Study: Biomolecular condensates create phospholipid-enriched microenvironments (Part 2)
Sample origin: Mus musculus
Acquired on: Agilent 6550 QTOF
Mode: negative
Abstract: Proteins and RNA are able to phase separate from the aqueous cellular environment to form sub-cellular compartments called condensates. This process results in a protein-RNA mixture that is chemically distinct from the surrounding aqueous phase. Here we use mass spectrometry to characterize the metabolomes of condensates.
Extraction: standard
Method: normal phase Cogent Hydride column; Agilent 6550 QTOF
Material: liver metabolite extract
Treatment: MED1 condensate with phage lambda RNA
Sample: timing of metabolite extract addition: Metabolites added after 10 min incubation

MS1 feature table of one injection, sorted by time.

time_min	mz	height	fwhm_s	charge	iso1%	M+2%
23.07	397.915	1.3e4	38	-	-	-
23.07	434.889	1.2e4	67	-	-	-
23.07	513.909	1.1e4	66	-	-	-
23.07	450.385	8.3e3	24	-	-	-
23.07	274.884	7.4e3	6	-	-	-
23.07	331.960	6.7e3	12	-	-	-
23.08	260.956	4.5e4	142	-	-	-
23.08	361.899	3.2e4	122	-	-	-
23.08	378.943	2.2e4	107	-	-	-
23.08	632.860	1.1e4	70	-	-	-
23.08	811.813	9.2e3	54	-	-	-
23.10	293.946	1.5e4	85	-	-	-
23.10	418.878	1.3e4	64	-	-	-
23.10	353.393	1.0e4	24	-	-	-
23.10	631.862	9.5e3	71	-	-	-
23.10	577.872	9.1e3	29	-	-	-
23.10	784.818	8.3e3	23	-	-	-
23.10	873.783	7.8e3	22	-	-	-
23.12	657.836	1.2e4	58	-	-	-
23.12	421.918	8.3e3	32	-	-	-
23.13	426.900	1.3e4	37	-	-	-
23.13	689.835	1.1e4	41	-	-	-
23.13	156.021	1.1e4	24	-	-	-
23.13	808.817	7.1e3	18	-	-	-
23.15	156.003	2.7e4	259	-	-	-
23.15	542.902	1.7e4	97	-	-	-
23.15	614.853	1.6e4	87	-	-	-
23.15	560.368	7.4e3	17	-	-	-
23.17	306.962	2.2e4	106	-	-	-
23.17	419.920	1.5e4	94	-	-	-
23.17	354.909	8.8e3	44	-	-	-
23.17	980.017	7.9e3	18	-	-	-
23.18	543.898	9.6e3	52	-	-	-
23.18	115.921	9.1e3	37	-	-	-
23.18	523.889	7.4e3	20	-	-	-
23.20	42.002	9.6e3	26	-	-	-
23.20	898.780	8.0e3	24	-	-	-
23.20	339.924	7.7e3	12	-	-	-
23.20	448.388	6.6e3	9	-	-	-
23.22	332.914	1.9e4	104	-	-	-
23.27	198.955	4.3e4	347	-	-	-
23.27	288.951	1.8e4	103	-	-	-
23.28	187.974	2.8e4	155	-	-	-
23.32	344.939	2.0e4	44	-	-	-
23.32	448.895	9.8e3	6	-	-	-
23.33	439.926	1.1e4	53	-	-	-
23.35	242.963	1.2e4	18	-	-	-
23.40	449.904	1.3e4	15	-	-	-
23.40	526.892	1.0e4	77	-	-	-
23.41	473.034	6.8e3	8	-	-	-
23.45	197.958	1.3e4	88	-	-	-
23.45	168.989	1.1e4	17	-	-	-
23.45	90.986	9.4e3	68	-	-	-
23.46	448.887	1.0e4	14	-	-	-
23.46	339.925	8.6e3	39	-	-	-
23.48	397.916	9.7e3	32	-	-	-
23.48	917.785	7.8e3	16	-	-	-
23.48	980.015	7.5e3	13	-	-	-
23.50	331.919	1.1e4	76	-	-	-
23.50	42.002	9.2e3	38	-	-	-
23.51	341.003	1.4e4	90	-	-	-
23.51	441.382	7.9e3	6	-	-	-
23.53	344.939	2.1e4	10	-	-	-
23.55	289.272	9.3e3	20	-	-	-
23.55	317.046	8.8e3	72	-	-	-
23.60	406.903	3.9e4	156	-	-	-
23.61	505.061	1.1e4	68	-	-	-
23.61	115.921	9.0e3	29	-	-	-
23.61	261.956	6.8e3	6	-	-	-
23.63	374.898	8.4e3	14	-	-	-
23.63	689.837	7.1e3	6	-	-	-
23.65	318.942	1.6e4	104	-	-	-
23.66	304.927	2.3e4	131	-	-	-
23.66	449.902	1.4e4	16	-	-	-
23.66	242.963	1.1e4	15	-	-	-
23.70	656.837	7.1e3	9	-	-	-
23.71	170.019	7.9e3	7	-	-	-
23.73	487.050	1.6e4	90	-	-	-
23.73	421.918	7.8e3	12	-	-	-
23.75	215.068	4.1e4	112	-	-	-
23.75	285.984	2.8e4	98	-	-	-
23.76	424.913	4.6e4	161	-	-	-
23.76	438.929	2.8e4	138	-	-	-
23.76	437.932	1.9e4	104	-	-	-
23.76	752.800	7.6e3	6	-	-	-
23.78	315.948	4.7e4	183	-	-	-
23.78	423.917	3.1e4	162	-	-	-
23.80	303.929	2.9e4	169	-	-	-
23.80	213.970	8.6e3	68	-	-	-
23.81	330.920	3.4e4	160	-	-	-
23.83	426.907	1.1e4	32	-	-	-
23.83	314.055	1.1e4	71	-	-	-
23.84	528.887	2.4e4	127	-	-	-
23.84	226.987	2.2e4	166	-	-	-
23.84	308.107	8.6e3	18	-	-	-
23.86	233.078	3.2e4	117	-	-	-
23.86	156.021	9.6e3	7	-	-	-
23.88	452.944	9.3e3	70	-	-	-
23.88	421.919	7.4e3	7	-	-	-
23.89	211.974	1.3e4	90	-	-	-
